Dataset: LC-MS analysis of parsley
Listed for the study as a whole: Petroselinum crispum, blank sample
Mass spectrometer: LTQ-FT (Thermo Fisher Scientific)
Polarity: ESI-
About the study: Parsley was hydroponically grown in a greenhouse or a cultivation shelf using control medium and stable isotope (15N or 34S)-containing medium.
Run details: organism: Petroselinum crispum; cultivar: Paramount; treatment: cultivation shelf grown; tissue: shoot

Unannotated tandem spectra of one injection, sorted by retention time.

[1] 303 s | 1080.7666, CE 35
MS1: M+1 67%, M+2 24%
peaks = {750.529: 75, 749.543: 100, 748.541: 51}

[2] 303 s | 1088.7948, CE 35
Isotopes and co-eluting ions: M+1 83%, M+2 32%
peaks = {1071.620: 3, 1070.931: 3, 1053.897: 7, 1052.852: 6, 1044.460: 3, 1043.637: 100, 1042.608: 42, 1041.835: 4, 1026.935: 13, 1025.831: 9, 759.368: 11, 758.371: 49, 713.691: 12, 712.609: 17}

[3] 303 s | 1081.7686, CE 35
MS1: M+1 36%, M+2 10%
peaks = {751.525: 55, 750.543: 100, 749.581: 29, 748.575: 14}

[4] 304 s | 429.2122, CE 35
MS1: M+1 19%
peaks = {415.067: 10, 410.847: 60, 393.223: 100, 385.064: 35, 345.086: 13}

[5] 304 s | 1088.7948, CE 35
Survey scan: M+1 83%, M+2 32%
peaks = {1075.915: 62, 1072.259: 89, 1070.721: 38, 1053.962: 78, 1044.789: 43, 1001.436: 100, 1000.635: 13, 944.726: 36}

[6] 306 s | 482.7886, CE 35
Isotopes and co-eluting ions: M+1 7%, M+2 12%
peaks = {336.779: 100, 292.812: 3, 191.003: 5}

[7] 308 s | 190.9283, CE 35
peaks = {146.834: 100}

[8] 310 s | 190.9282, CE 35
peaks = {146.898: 100}

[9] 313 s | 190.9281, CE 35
peaks = {146.895: 100}

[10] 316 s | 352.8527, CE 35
peaks = {309.017: 7, 307.024: 8, 264.895: 14, 262.815: 100, 218.759: 10, 197.840: 2, 190.914: 7}

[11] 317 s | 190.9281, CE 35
peaks = {146.864: 100}

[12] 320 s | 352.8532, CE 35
peaks = {308.937: 7, 307.995: 2, 306.969: 5, 264.848: 8, 262.833: 100, 218.895: 5, 190.973: 6}

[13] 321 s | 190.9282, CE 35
peaks = {146.818: 100}

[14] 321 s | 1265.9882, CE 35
peaks = {1245.810: 10, 1106.069: 100, 995.830: 10, 993.571: 22}

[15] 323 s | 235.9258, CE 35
peaks = {145.858: 100}

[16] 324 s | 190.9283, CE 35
peaks = {146.902: 100}

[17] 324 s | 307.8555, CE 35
peaks = {263.776: 100, 219.833: 5, 217.942: 7}

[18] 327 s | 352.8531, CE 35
peaks = {331.197: 4, 309.089: 4, 306.906: 7, 264.929: 14, 262.819: 100, 218.762: 5}

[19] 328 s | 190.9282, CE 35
peaks = {146.852: 100}

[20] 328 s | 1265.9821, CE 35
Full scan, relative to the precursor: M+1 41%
peaks = {1230.265: 27, 1150.467: 2, 1105.912: 100, 1006.351: 8, 906.001: 6}

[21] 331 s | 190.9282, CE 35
peaks = {146.852: 100}

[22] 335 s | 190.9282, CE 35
peaks = {146.897: 100}

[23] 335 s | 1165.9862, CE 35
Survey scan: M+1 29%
peaks = {1133.442: 4, 1102.840: 9, 1005.990: 100}

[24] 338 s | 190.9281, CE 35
peaks = {146.924: 100}

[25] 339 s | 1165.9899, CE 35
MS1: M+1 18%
peaks = {1118.466: 2, 1006.098: 100, 905.987: 6}

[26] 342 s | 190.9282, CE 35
peaks = {146.936: 100}

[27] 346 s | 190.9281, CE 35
peaks = {146.883: 100}

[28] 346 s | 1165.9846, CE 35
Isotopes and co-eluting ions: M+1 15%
peaks = {1098.465: 6, 1007.444: 5, 1006.061: 100}

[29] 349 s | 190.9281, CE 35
peaks = {146.906: 100}

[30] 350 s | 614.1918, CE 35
peaks = {604.735: 100, 599.461: 19, 596.969: 65, 591.694: 52, 586.882: 10, 570.535: 16, 569.067: 10, 567.820: 95, 566.777: 26, 557.953: 16, 552.687: 41, 545.761: 44, 525.001: 32, 436.844: 19, 271.144: 44, 217.963: 28}

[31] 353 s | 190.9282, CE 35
peaks = {146.910: 100}

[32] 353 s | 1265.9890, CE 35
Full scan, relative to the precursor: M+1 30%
peaks = {1246.181: 12, 1105.951: 100, 1006.031: 37}

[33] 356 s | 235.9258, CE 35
peaks = {191.691: 14, 145.844: 100}

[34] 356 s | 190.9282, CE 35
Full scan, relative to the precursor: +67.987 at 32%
peaks = {146.936: 100}

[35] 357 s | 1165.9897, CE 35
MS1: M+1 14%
peaks = {1006.496: 12, 1005.864: 100}

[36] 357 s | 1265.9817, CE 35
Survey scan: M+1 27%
peaks = {1105.924: 100, 929.992: 10}

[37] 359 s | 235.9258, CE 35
peaks = {191.949: 11, 145.854: 100}

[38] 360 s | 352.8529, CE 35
peaks = {308.935: 11, 306.990: 6, 264.907: 10, 262.884: 100, 218.978: 4, 190.865: 11}

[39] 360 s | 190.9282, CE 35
peaks = {146.932: 100}

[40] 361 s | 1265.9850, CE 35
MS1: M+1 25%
peaks = {1258.632: 4, 1246.067: 5, 1150.582: 6, 1106.165: 100, 1005.914: 8}

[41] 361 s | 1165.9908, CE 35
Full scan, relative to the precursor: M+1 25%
peaks = {1137.248: 21, 1119.722: 9, 1097.714: 11, 1006.065: 100, 906.260: 4}

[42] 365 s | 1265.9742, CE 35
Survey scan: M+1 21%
peaks = {1220.237: 15, 1106.008: 100, 1006.088: 10, 935.774: 15}

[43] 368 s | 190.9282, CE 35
peaks = {146.944: 100}

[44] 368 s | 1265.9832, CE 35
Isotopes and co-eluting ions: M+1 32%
peaks = {1242.479: 37, 1219.465: 46, 1105.891: 79, 1005.825: 100}

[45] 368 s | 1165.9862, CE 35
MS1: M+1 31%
peaks = {1135.985: 67, 1134.379: 47, 1006.283: 100, 1005.677: 80, 906.285: 21}

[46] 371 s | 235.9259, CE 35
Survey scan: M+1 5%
peaks = {145.891: 100}

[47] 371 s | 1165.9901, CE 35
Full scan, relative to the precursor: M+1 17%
peaks = {1147.464: 12, 1138.371: 5, 1137.766: 27, 1006.189: 100, 905.726: 18, 864.888: 6, 823.697: 11}

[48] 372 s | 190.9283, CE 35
peaks = {146.845: 100}

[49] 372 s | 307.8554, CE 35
peaks = {289.845: 5, 263.939: 100, 263.296: 5, 262.082: 4, 261.063: 8, 240.069: 2, 219.912: 2, 144.878: 3}

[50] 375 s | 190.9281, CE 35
peaks = {146.854: 100}

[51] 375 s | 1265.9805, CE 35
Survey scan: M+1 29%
peaks = {1224.350: 36, 1106.932: 4, 1106.062: 100}

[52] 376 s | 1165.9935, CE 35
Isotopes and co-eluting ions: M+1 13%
peaks = {1005.990: 100}

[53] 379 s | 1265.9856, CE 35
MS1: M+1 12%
peaks = {1247.126: 8, 1106.007: 100}

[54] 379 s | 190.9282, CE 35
peaks = {175.987: 2, 146.885: 100}

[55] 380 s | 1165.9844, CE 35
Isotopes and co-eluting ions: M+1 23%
peaks = {1144.316: 8, 1006.063: 100, 906.069: 10}

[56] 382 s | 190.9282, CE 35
peaks = {146.923: 100}

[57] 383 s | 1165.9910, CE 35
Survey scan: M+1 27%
peaks = {1157.805: 19, 1146.128: 9, 1006.466: 23, 1005.865: 100, 791.242: 3}

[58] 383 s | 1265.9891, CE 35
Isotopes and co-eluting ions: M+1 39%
peaks = {1105.919: 100, 1006.214: 6}

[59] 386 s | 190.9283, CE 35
peaks = {146.785: 100}

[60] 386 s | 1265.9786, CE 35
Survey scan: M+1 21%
peaks = {1237.576: 13, 1106.098: 100, 1005.871: 9}

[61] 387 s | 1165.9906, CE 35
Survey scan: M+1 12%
peaks = {1160.351: 3, 1107.946: 4, 1102.510: 7, 1101.293: 6, 1005.954: 100, 906.043: 5}

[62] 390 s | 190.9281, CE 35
peaks = {146.900: 100}

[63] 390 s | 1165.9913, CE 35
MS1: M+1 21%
peaks = {1108.538: 10, 1006.053: 100, 906.401: 29}
